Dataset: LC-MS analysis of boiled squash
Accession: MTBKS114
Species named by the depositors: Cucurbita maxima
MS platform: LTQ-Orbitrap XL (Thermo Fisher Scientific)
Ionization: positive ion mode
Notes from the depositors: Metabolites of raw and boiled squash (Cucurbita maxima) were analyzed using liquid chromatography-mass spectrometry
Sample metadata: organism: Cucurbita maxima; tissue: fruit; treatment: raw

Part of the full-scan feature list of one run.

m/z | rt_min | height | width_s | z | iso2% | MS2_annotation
148.116 | 5.14 | 1.4e6 | 10 | 1 | - |
195.088 | 5.14 | 1.1e6 | 25 | 1 | - |
131.081 | 5.17 | 9.9e6 | 7 | 1 | 1 | C5H11N2O2+
131.082 | 5.22 | 1.7e7 | 7 | - | - | C5H11N2O2+
203.223 | 5.22 | 3.5e6 | 24 | 1 | - |
206.993 | 5.25 | 9.4e5 | 8 | - | - |
542.731 | 5.28 | 1.3e6 | 6 | - | - |
290.954 | 5.28 | 6.5e5 | 6 | - | - |
212.842 | 5.36 | 1.0e7 | 8 | - | - |
296.803 | 5.36 | 4.8e6 | 9 | - | - |
380.765 | 5.36 | 3.4e6 | 9 | 1 | 36 |
470.683 | 5.36 | 2.3e6 | 6 | - | - |
386.721 | 5.36 | 2.2e6 | 6 | - | - |
554.644 | 5.36 | 2.2e6 | 6 | 1 | 60 |
174.886 | 5.36 | 2.2e6 | 8 | - | - |
214.840 | 5.36 | 2.1e6 | 8 | - | - |
464.726 | 5.36 | 2.0e6 | 9 | - | - |
273.136 | 5.36 | 1.6e6 | 21 | 1 | 6 |
298.802 | 5.36 | 1.3e6 | 9 | - | - |
638.606 | 5.36 | 1.2e6 | 6 | - | - |
722.567 | 5.36 | 1.0e6 | 6 | 1 | 70 |
472.681 | 5.36 | 9.8e5 | 6 | - | - |
466.724 | 5.36 | 8.8e5 | 9 | - | - |
348.765 | 5.36 | 8.7e5 | 6 | - | - |
388.719 | 5.36 | 7.5e5 | 6 | - | - |
806.529 | 5.36 | 7.0e5 | 9 | 1 | 83 |
640.603 | 5.36 | 7.0e5 | 6 | - | - |
644.562 | 5.36 | 6.8e5 | 6 | - | - |
548.688 | 5.38 | 1.7e6 | 11 | 1 | 50 |
122.925 | 5.41 | 2.6e7 | 11 | - | - |
632.649 | 5.41 | 1.2e6 | 11 | 1 | 70 |
716.611 | 5.41 | 1.2e6 | 11 | 1 | 71 |
800.572 | 5.41 | 8.4e5 | 6 | 1 | 82 |
542.731 | 5.48 | 6.3e6 | 9 | 1 | 49 |
458.770 | 5.48 | 5.5e6 | 9 | 1 | 43 |
626.693 | 5.48 | 2.9e6 | 9 | 1 | 57 |
710.654 | 5.48 | 2.6e6 | 9 | 1 | 69 |
189.160 | 5.48 | 2.2e6 | 15 | - | - |
794.616 | 5.48 | 2.1e6 | 9 | 1 | 80 |
878.577 | 5.48 | 1.7e6 | 9 | 1 | 90 |
964.537 | 5.48 | 1.3e6 | 9 | 1 | 31 |
962.538 | 5.48 | 1.1e6 | 9 | 1 | - |
336.949 | 5.48 | 8.3e5 | 7 | - | - |
1046.500 | 5.48 | 7.2e5 | 9 | 1 | 109 |
546.727 | 5.48 | 6.9e5 | 9 | 1 | 12 |
122.925 | 5.51 | 3.6e7 | 7 | 1 | 15 |
290.847 | 5.51 | 1.7e7 | 11 | 1 | 28 |
206.886 | 5.51 | 1.6e7 | 12 | 1 | 22 |
374.808 | 5.51 | 3.8e6 | 11 | 1 | 37 |
716.620 | 5.53 | 8.3e5 | 4 | - | - |
122.925 | 5.56 | 3.4e7 | 6 | 1 | 15 |
212.852 | 5.56 | 4.0e6 | 7 | - | - |
174.896 | 5.56 | 3.7e6 | 6 | - | - |
296.813 | 5.56 | 2.6e6 | 6 | - | - |
380.774 | 5.56 | 2.3e6 | 6 | - | - |
464.736 | 5.56 | 1.5e6 | 6 | - | - |
548.697 | 5.56 | 1.4e6 | 4 | - | - |
418.953 | 5.56 | 1.1e6 | 6 | - | - |
214.850 | 5.56 | 8.4e5 | 7 | - | - |
382.773 | 5.56 | 8.2e5 | 6 | - | - |
298.811 | 5.56 | 7.8e5 | 6 | - | - |
194.033 | 5.56 | 7.4e5 | 7 | - | - |
189.160 | 5.58 | 1.5e7 | 6 | 1 | - |
251.031 | 5.58 | 3.9e6 | 4 | - | - |
134.081 | 5.58 | 3.4e6 | 4 | - | - |
349.008 | 5.58 | 1.9e6 | 4 | - | - |
123.594 | 5.58 | 1.7e6 | 6 | - | - |
334.992 | 5.58 | 1.6e6 | 4 | - | - |
349.231 | 5.58 | 1.5e6 | 4 | - | - |
246.181 | 5.58 | 1.1e6 | 6 | - | - |
215.073 | 5.58 | 9.0e5 | 6 | - | - |
182.165 | 5.58 | 7.7e5 | 4 | - | - |
175.119 | 5.61 | 6.8e7 | 7 | - | - |
311.052 | 5.61 | 2.7e6 | 6 | - | - |
156.077 | 5.61 | 2.0e6 | 9 | 1 | - |
310.829 | 5.61 | 1.4e6 | 6 | - | - |
176.116 | 5.61 | 8.8e5 | 7 | - | - |
176.894 | 5.61 | 7.6e5 | 7 | - | - |
266.160 | 5.63 | 1.5e6 | 7 | 1 | - |
272.873 | 5.63 | 7.1e5 | 6 | - | - |
543.132 | 5.65 | 5.0e6 | 6 | 1 | 7 |
517.012 | 5.65 | 2.1e6 | 6 | 1 | 13 |
337.172 | 5.65 | 1.1e6 | 6 | 1 | - |
196.082 | 5.65 | 7.1e5 | 9 | 1 | - |
381.079 | 5.68 | 1.7e7 | 7 | 1 | 7 |
178.071 | 5.68 | 1.4e7 | 7 | 1 | 1 |
448.166 | 5.68 | 4.3e6 | 7 | 1 | - |
520.187 | 5.68 | 4.0e6 | 6 | 1 | 3 |
723.196 | 5.68 | 2.8e6 | 6 | 1 | 4 |
203.103 | 5.68 | 1.6e6 | 7 | 1 | - |
304.150 | 5.68 | 1.1e6 | 9 | 1 | - |
219.026 | 5.68 | 9.1e5 | 9 | - | - |
343.123 | 5.68 | 7.2e5 | 9 | - | - |
610.219 | 5.68 | 7.1e5 | 6 | 1 | - |
133.061 | 5.70 | 8.5e7 | 4 | 1 | 1 |
475.177 | 5.70 | 1.5e7 | 7 | 1 | 2 |
106.086 | 5.70 | 8.7e6 | 6 | 1 | - |
106.050 | 5.70 | 8.3e6 | 7 | 1 | - |
171.017 | 5.70 | 3.0e6 | 7 | 1 | 6 |
637.230 | 5.70 | 2.2e6 | 7 | 1 | 5 |
225.087 | 5.70 | 1.6e6 | 6 | 1 | - |
116.034 | 5.70 | 1.2e6 | 4 | - | - |
133.061 | 5.73 | 9.0e7 | 4 | 1 | 1 |
106.086 | 5.73 | 5.8e6 | 6 | 1 | - |
393.090 | 5.73 | 1.2e6 | 7 | 1 | - |
265.114 | 5.73 | 1.1e6 | 7 | 1 | - |
135.048 | 5.73 | 8.4e5 | 4 | - | - |
799.283 | 5.75 | 1.9e6 | 8 | - | - |
120.066 | 5.75 | 8.9e5 | 4 | - | - |
148.080 | 5.75 | 7.3e5 | 4 | - | - |
476.161 | 5.78 | 1.2e7 | 8 | 1 | 3 |
268.139 | 5.78 | 9.7e6 | 8 | 1 | 1 |
135.048 | 5.78 | 4.2e6 | 6 | 1 | - |
705.185 | 5.78 | 1.5e6 | 9 | 1 | 4 |
134.064 | 5.78 | 1.5e6 | 6 | - | - |
134.042 | 5.78 | 1.4e6 | 8 | 1 | - |
394.074 | 5.78 | 1.3e6 | 6 | 1 | - |
399.144 | 5.78 | 1.2e6 | 8 | 1 | - |
134.047 | 5.78 | 9.5e5 | 8 | 1 | 78 |
134.045 | 5.80 | 9.5e7 | 6 | 1 | 1 |
116.034 | 5.80 | 8.8e6 | 8 | 1 | - |
120.066 | 5.80 | 8.1e6 | 5 | - | - |
800.267 | 5.80 | 4.1e6 | 8 | 1 | 9 |
147.076 | 5.83 | 1.6e8 | 5 | 1 | 1 |
130.050 | 5.83 | 2.1e7 | 13 | 1 | - |
104.107 | 5.83 | 1.2e7 | 6 | 1 | - |
148.080 | 5.83 | 8.6e6 | 5 | 1 | 16 |
148.080 | 5.85 | 8.7e6 | 7 | 1 | 16 |
189.135 | 5.85 | 5.5e6 | 8 | 1 | - |
813.298 | 5.85 | 2.9e6 | 6 | 1 | 7 |
293.145 | 5.85 | 2.9e6 | 6 | 1 | - |
184.073 | 5.85 | 2.4e6 | 9 | 1 | - |
489.193 | 5.85 | 2.2e6 | 8 | 1 | 3 |
185.032 | 5.85 | 1.2e6 | 8 | 1 | 6 |
147.076 | 5.88 | 1.6e8 | 7 | 1 | 1 |
104.107 | 5.88 | 4.5e7 | 6 | 1 | - |
120.066 | 5.88 | 1.3e7 | 10 | 1 | 1 | C4H10NO3+
393.127 | 5.88 | 7.5e5 | 6 | 1 | - |
102.055 | 5.88 | 6.5e5 | 6 | - | - |
651.245 | 5.90 | 2.4e6 | 6 | 1 | - |
104.107 | 5.93 | 6.9e7 | 6 | 1 | - |
150.076 | 5.93 | 3.4e7 | 7 | 1 | 1 |
120.066 | 5.93 | 1.9e7 | 7 | 1 | - | C4H10NO3+
543.132 | 5.93 | 2.2e6 | 7 | 1 | 6 |
654.245 | 5.93 | 1.8e6 | 4 | 1 | - |
102.055 | 5.93 | 1.8e6 | 4 | - | - |
638.214 | 5.93 | 1.7e6 | 6 | 1 | 4 |
624.234 | 5.93 | 1.2e6 | 6 | 1 | - |
149.063 | 5.93 | 1.1e6 | 6 | 1 | 10 |
462.182 | 5.93 | 8.7e5 | 7 | 1 | - |
132.066 | 5.93 | 7.9e5 | 7 | - | - |
492.192 | 5.93 | 6.9e5 | 9 | 1 | - |
300.129 | 5.95 | 9.1e5 | 6 | - | - |
314.108 | 5.95 | 8.8e5 | 6 | 1 | - |
252.108 | 5.95 | 7.8e5 | 7 | 1 | - |
814.283 | 5.95 | 7.1e5 | 9 | 1 | - |
104.071 | 5.98 | 1.5e7 | 9 | 1 | - |
652.229 | 5.98 | 7.2e6 | 7 | 1 | - |
328.124 | 5.98 | 1.9e6 | 7 | 1 | - |
394.111 | 5.98 | 9.3e5 | 7 | 1 | - |
145.050 | 5.98 | 7.1e5 | 6 | - | - |
148.060 | 6.00 | 2.1e8 | 14 | 1 | 1 |
104.071 | 6.00 | 1.9e7 | 7 | 1 | - |
130.050 | 6.00 | 1.7e7 | 6 | 1 | - |
150.076 | 6.00 | 9.9e6 | 7 | - | - |
258.110 | 6.00 | 3.3e6 | 7 | 1 | - |
149.057 | 6.00 | 6.9e5 | 6 | 1 | - |
130.050 | 6.02 | 1.7e7 | 5 | 1 | - |
490.176 | 6.02 | 8.0e6 | 14 | 1 | 3 |
134.081 | 6.02 | 2.0e6 | 7 | 1 | - |
161.092 | 6.02 | 1.3e6 | 8 | 1 | - |
127.039 | 6.02 | 1.1e6 | 6 | - | - |
148.060 | 6.05 | 2.1e8 | 9 | 1 | 1 |
104.071 | 6.05 | 9.3e6 | 6 | 1 | - |
102.055 | 6.05 | 3.2e6 | 8 | 1 | - |
145.050 | 6.05 | 2.1e6 | 5 | - | - |
217.082 | 6.05 | 1.2e6 | 9 | 1 | - |
343.123 | 6.10 | 1.7e6 | 10 | 1 | - |
183.086 | 6.10 | 1.4e6 | 8 | 1 | - |
176.103 | 6.10 | 8.2e5 | 8 | - | - |
163.060 | 6.13 | 2.6e6 | 8 | 1 | - |
166.053 | 6.13 | 1.9e6 | 8 | - | - |
309.129 | 6.13 | 1.2e6 | 10 | 1 | - |
223.081 | 6.13 | 8.2e5 | 8 | 1 | - |
127.039 | 6.18 | 6.4e6 | 6 | 1 | - |
472.166 | 6.18 | 9.9e5 | 10 | 1 | - |
325.112 | 6.21 | 9.5e7 | 11 | 1 | 2 |
289.092 | 6.21 | 6.2e6 | 11 | 1 | 1 |
145.050 | 6.21 | 6.2e6 | 14 | 1 | 1 |
649.219 | 6.21 | 4.3e6 | 11 | 1 | 6 |
342.139 | 6.21 | 4.2e6 | 12 | 1 | 1 |
271.081 | 6.21 | 2.9e6 | 11 | 1 | - |
384.150 | 6.21 | 1.2e6 | 11 | 1 | - |
223.060 | 6.21 | 1.1e6 | 11 | 1 | - |
504.192 | 6.21 | 1.1e6 | 11 | 1 | - |
363.069 | 6.21 | 9.9e5 | 11 | 1 | 6 |
307.102 | 6.21 | 9.7e5 | 11 | 1 | - |
259.081 | 6.21 | 9.5e5 | 11 | 1 | - |
525.121 | 6.21 | 6.9e5 | 11 | 1 | 6 |
219.026 | 6.23 | 3.9e6 | 19 | 1 | 7 |
198.097 | 6.23 | 3.0e6 | 23 | 1 | 1 |
180.087 | 6.23 | 2.6e6 | 17 | 1 | - |
253.071 | 6.23 | 1.5e6 | 11 | 1 | - |
179.128 | 6.23 | 6.6e5 | 19 | 2 | - |
127.039 | 6.26 | 6.2e6 | 6 | 1 | - |
118.086 | 6.26 | 1.3e6 | 5 | - | - |
204.087 | 6.29 | 6.6e6 | 14 | 1 | 1 |
153.076 | 6.29 | 2.2e6 | 8 | - | - |
310.113 | 6.29 | 1.2e6 | 9 | 1 | - |
117.055 | 6.29 | 1.1e6 | 12 | 1 | - |
667.229 | 6.29 | 9.7e5 | 19 | 1 | 6 |
177.062 | 6.29 | 9.7e5 | 9 | - | - |
127.039 | 6.31 | 6.2e6 | 18 | - | - |
195.088 | 6.31 | 1.2e6 | 81 | - | - |
192.087 | 6.31 | 1.0e6 | 8 | 1 | - |
146.081 | 6.33 | 1.3e6 | 12 | 1 | - |
235.129 | 6.36 | 1.2e7 | 8 | 1 | 1 |
191.103 | 6.36 | 5.8e6 | 5 | 1 | - |
684.256 | 6.36 | 5.6e6 | 8 | 1 | 6 |
118.086 | 6.36 | 5.5e6 | 8 | 1 | - |
487.166 | 6.36 | 5.1e6 | 11 | 1 | 3 |
505.176 | 6.36 | 4.1e6 | 9 | 1 | 3 |
705.185 | 6.36 | 2.3e6 | 8 | 1 | 4 |
1009.346 | 6.36 | 9.0e5 | 8 | 1 | 14 |
1026.373 | 6.36 | 8.0e5 | 11 | 1 | 11 |
1350.479 | 6.36 | 7.2e5 | 6 | 1 | 20 |
129.066 | 6.39 | 5.2e6 | 8 | 1 | - |
153.076 | 6.41 | 1.5e6 | 4 | 1 | - |
203.150 | 6.44 | 4.2e7 | 8 | 1 | - |
134.081 | 6.44 | 1.9e6 | 14 | 1 | - |
332.155 | 6.44 | 1.1e6 | 7 | 1 | - |
353.084 | 6.44 | 7.1e5 | 7 | 1 | - |
153.076 | 6.46 | 2.5e6 | 15 | 1 | - |
161.092 | 6.46 | 1.9e6 | 6 | - | - |
116.071 | 6.46 | 1.5e6 | 5 | - | - |
315.128 | 6.46 | 9.3e5 | 9 | 1 | - |
135.065 | 6.46 | 8.5e5 | 9 | - | - |
160.097 | 6.49 | 9.0e5 | 5 | - | - |
476.197 | 6.51 | 8.4e5 | 6 | 1 | - |
723.196 | 6.51 | 7.8e5 | 9 | 1 | 4 |
360.150 | 6.54 | 1.2e7 | 28 | 1 | 2 |
160.097 | 6.54 | 4.0e6 | 5 | 1 | - |
702.266 | 6.54 | 1.5e6 | 8 | 1 | 7 |
163.060 | 6.54 | 1.5e6 | 5 | - | - |
1044.383 | 6.54 | 9.8e5 | 6 | 1 | 10 |
490.176 | 6.54 | 7.9e5 | 11 | 1 | - |
116.071 | 6.56 | 3.4e7 | 8 | 1 | 1 |
458.187 | 6.56 | 5.9e6 | 8 | 1 | 2 |
251.076 | 6.56 | 9.3e5 | 8 | 1 | 27 |
173.092 | 6.59 | 6.7e6 | 8 | - | - |
127.039 | 6.59 | 3.7e6 | 8 | - | - |
343.123 | 6.59 | 2.2e6 | 20 | 1 | 2 |
144.066 | 6.59 | 6.5e5 | 6 | 1 | - |
325.113 | 6.61 | 2.2e7 | 12 | 1 | 2 |
381.079 | 6.61 | 5.2e6 | 18 | 1 | 7 |
145.050 | 6.61 | 3.2e6 | 11 | - | - |
388.181 | 6.61 | 2.6e6 | 11 | 1 | 2 |
289.092 | 6.61 | 2.2e6 | 12 | 1 | 1 |
342.139 | 6.61 | 1.9e6 | 11 | 1 | - |
163.060 | 6.61 | 1.8e6 | 17 | - | - |
161.092 | 6.64 | 4.3e7 | 8 | 1 | 1 |
503.208 | 6.64 | 5.7e6 | 9 | 1 | 3 |
127.039 | 6.64 | 4.3e6 | 12 | - | - |
162.095 | 6.64 | 2.9e6 | 8 | 1 | - |
144.066 | 6.64 | 1.4e6 | 6 | 1 | - |
649.219 | 6.64 | 1.4e6 | 11 | 1 | 6 |
143.082 | 6.64 | 1.1e6 | 8 | - | - |
161.092 | 6.66 | 3.9e7 | 5 | 1 | 1 |
163.060 | 6.66 | 1.6e6 | 5 | - | - |
139.058 | 6.66 | 1.3e6 | 5 | - | - |
667.229 | 6.66 | 7.8e5 | 9 | - | - |
180.032 | 6.66 | 7.3e5 | 8 | - | - |
173.092 | 6.69 | 1.0e7 | 14 | 1 | 1 |
685.240 | 6.69 | 7.9e5 | 15 | 1 | 7 |
222.097 | 6.72 | 4.7e6 | 11 | 1 | 1 |
515.208 | 6.72 | 3.8e6 | 18 | 1 | 3 |
677.261 | 6.72 | 1.7e6 | 11 | 1 | 5 |
138.055 | 6.74 | 1.2e8 | 9 | 1 | - |
139.058 | 6.74 | 8.7e6 | 7 | 1 | - |
205.118 | 6.74 | 5.3e6 | 9 | 1 | - |
857.325 | 6.74 | 3.6e6 | 11 | 1 | 10 |
275.103 | 6.74 | 2.4e6 | 7 | 1 | - |
187.108 | 6.74 | 1.4e6 | 9 | 1 | - |
322.149 | 6.74 | 7.6e5 | 9 | 1 | - |
139.058 | 6.77 | 9.4e6 | 7 | 1 | - |
153.076 | 6.77 | 2.3e6 | 4 | 1 | 2 |
123.065 | 6.77 | 1.2e6 | 4 | 1 | - |
302.144 | 6.79 | 2.5e6 | 8 | 1 | - |
315.128 | 6.79 | 1.4e6 | 8 | 1 | - |
569.229 | 6.79 | 1.2e6 | 8 | 1 | - |
117.055 | 6.79 | 6.6e5 | 9 | - | - |
285.118 | 6.81 | 1.6e6 | 8 | 1 | - |
105.055 | 6.81 | 9.2e5 | 8 | - | - |
323.074 | 6.81 | 8.8e5 | 8 | 1 | 7 |
127.039 | 6.84 | 2.6e6 | 22 | - | - |
587.229 | 6.87 | 1.8e6 | 7 | 1 | 4 |
143.082 | 6.87 | 1.5e6 | 8 | 1 | - |
593.192 | 6.87 | 1.1e6 | 7 | 1 | - |
163.060 | 6.87 | 1.1e6 | 18 | - | - |
522.203 | 6.90 | 2.7e6 | 10 | 1 | 3 |
543.132 | 6.90 | 1.0e6 | 10 | 1 | 6 |
263.016 | 6.90 | 7.3e5 | 15 | 1 | 7 |
242.087 | 6.93 | 8.7e5 | 15 | 1 | - |
175.108 | 6.96 | 9.0e6 | 5 | 1 | 1 |
263.087 | 6.96 | 1.9e6 | 8 | 1 | - |
162.112 | 6.96 | 8.5e5 | 8 | - | - |
605.204 | 6.96 | 6.9e5 | 8 | 1 | - |
144.102 | 6.98 | 1.6e6 | 5 | - | - |
330.139 | 6.98 | 1.1e6 | 8 | 1 | - |
238.038 | 7.01 | 1.5e6 | 8 | 1 | 4 |
147.065 | 7.01 | 1.5e6 | 5 | 1 | - |
129.055 | 7.01 | 1.3e6 | 5 | 1 | - |
744.083 | 7.01 | 8.7e5 | 6 | 1 | - |
193.071 | 7.04 | 7.5e6 | 8 | 1 | 1 |
249.037 | 7.04 | 2.3e6 | 6 | 1 | 6 |
228.108 | 7.04 | 1.7e6 | 6 | 1 | - |
272.088 | 7.04 | 1.6e6 | 6 | 1 | - |
131.118 | 7.04 | 9.3e5 | 6 | - | - |
258.108 | 7.04 | 8.0e5 | 8 | - | - |
230.113 | 7.06 | 2.4e7 | 6 | 1 | 2 |
144.102 | 7.06 | 5.9e6 | 6 | 1 | - |
238.092 | 7.06 | 4.0e6 | 6 | 1 | - |
220.082 | 7.06 | 1.3e6 | 6 | - | - |
734.283 | 7.06 | 6.7e5 | 5 | 1 | - |
219.097 | 7.09 | 2.4e6 | 6 | 1 | - |
205.118 | 7.09 | 2.0e6 | 6 | 1 | - |
124.039 | 7.09 | 1.5e6 | 6 | - | - |
130.085 | 7.09 | 7.2e5 | 6 | - | - |
256.081 | 7.11 | 3.8e7 | 6 | 1 | 1 |
176.103 | 7.11 | 2.2e7 | 6 | 1 | - |
305.109 | 7.11 | 1.1e7 | 4 | 1 | 1 |
291.130 | 7.11 | 5.8e6 | 6 | 1 | - |
331.088 | 7.11 | 5.7e6 | 7 | 1 | 1 |
169.036 | 7.11 | 2.8e6 | 7 | 1 | - |
174.076 | 7.11 | 2.5e6 | 6 | 1 | - |
664.116 | 7.11 | 2.4e6 | 6 | 1 | - |
286.150 | 7.11 | 1.8e6 | 6 | 1 | - |
302.135 | 7.11 | 1.3e6 | 6 | 1 | - |
332.562 | 7.11 | 1.2e6 | 7 | 2 | - |
348.070 | 7.11 | 1.1e6 | 4 | - | - |
118.086 | 7.11 | 1.1e6 | 6 | - | - |
219.134 | 7.11 | 9.8e5 | 6 | - | - |
132.102 | 7.11 | 8.1e5 | 6 | - | - |
356.119 | 7.11 | 7.8e5 | 7 | 1 | - |
592.245 | 7.11 | 7.2e5 | 6 | 1 | - |
344.134 | 7.14 | 1.2e7 | 6 | 1 | 1 |
307.083 | 7.14 | 8.1e6 | 13 | 2 | - |
146.118 | 7.14 | 7.2e6 | 6 | - | - |
306.093 | 7.14 | 5.4e6 | 6 | 1 | - |
177.039 | 7.14 | 3.3e6 | 7 | 1 | - |
613.159 | 7.14 | 2.3e6 | 6 | 1 | - |
612.250 | 7.14 | 2.1e6 | 6 | 1 | - |
189.123 | 7.14 | 2.1e6 | 6 | - | - |
182.081 | 7.14 | 1.9e6 | 6 | 1 | - |
146.092 | 7.14 | 1.7e6 | 6 | - | - |
269.123 | 7.14 | 1.4e6 | 6 | 1 | - |
674.215 | 7.14 | 1.3e6 | 6 | - | - |
520.166 | 7.14 | 1.0e6 | 4 | - | - |
278.123 | 7.14 | 8.3e5 | 9 | - | - |
682.219 | 7.14 | 8.3e5 | 6 | - | - |
192.087 | 7.14 | 7.9e5 | 6 | - | - |
441.141 | 7.14 | 7.0e5 | 4 | - | - |
130.086 | 7.16 | 6.1e7 | 7 | - | - |
332.134 | 7.16 | 2.4e6 | 22 | 1 | - |
130.086 | 7.19 | 4.0e7 | 4 | - | - |
190.119 | 7.19 | 7.8e6 | 12 | 1 | 1 |
386.202 | 7.21 | 9.8e5 | 10 | 1 | - |
118.086 | 7.23 | 6.0e7 | 9 | 1 | - |
460.202 | 7.23 | 1.4e6 | 10 | 1 | - |
118.086 | 7.31 | 4.6e7 | 6 | 1 | - |
650.207 | 7.38 | 7.9e5 | 22 | 1 | 5 |
130.086 | 7.41 | 2.3e6 | 8 | - | - |
308.091 | 7.43 | 5.8e7 | 22 | 1 | 4 |
615.175 | 7.43 | 3.0e6 | 15 | 1 | 8 |
195.088 | 7.43 | 1.1e6 | 8 | - | - |
118.086 | 7.57 | 2.9e6 | 8 | - | - |
118.086 | 7.64 | 1.8e6 | 8 | - | - |
195.088 | 7.64 | 1.2e6 | 13 | - | - |
127.039 | 7.70 | 7.9e5 | 13 | - | - |
127.039 | 7.78 | 8.7e5 | 20 | - | - |
195.088 | 7.95 | 1.4e6 | 40 | - | - |
118.086 | 7.98 | 1.6e6 | 15 | - | - |
176.103 | 8.06 | 6.5e5 | 17 | 1 | - |
130.086 | 8.09 | 1.0e6 | 15 | - | - |
118.086 | 8.12 | 2.7e6 | 10 | - | - |
118.086 | 8.20 | 3.2e6 | 7 | - | - |
127.039 | 8.23 | 9.5e5 | 23 | - | - |
145.050 | 8.23 | 7.5e5 | 23 | - | - |
130.086 | 8.28 | 1.5e6 | 15 | - | - |
118.086 | 8.36 | 5.7e6 | 13 | 1 | - |
130.086 | 8.36 | 1.7e6 | 8 | - | - |
118.086 | 8.47 | 3.9e6 | 10 | - | - |
150.058 | 8.47 | 8.4e5 | 10 | - | - |
195.088 | 8.53 | 1.4e6 | 53 | - | - |
130.086 | 8.56 | 2.4e6 | 17 | - | - |
150.058 | 8.58 | 2.0e6 | 8 | - | - |
177.039 | 8.64 | 9.1e5 | 28 | - | - |
171.149 | 8.67 | 7.3e5 | 206 | - | - |
130.086 | 8.69 | 2.5e6 | 10 | - | - |
177.039 | 8.75 | 9.6e5 | 15 | 1 | 1 |
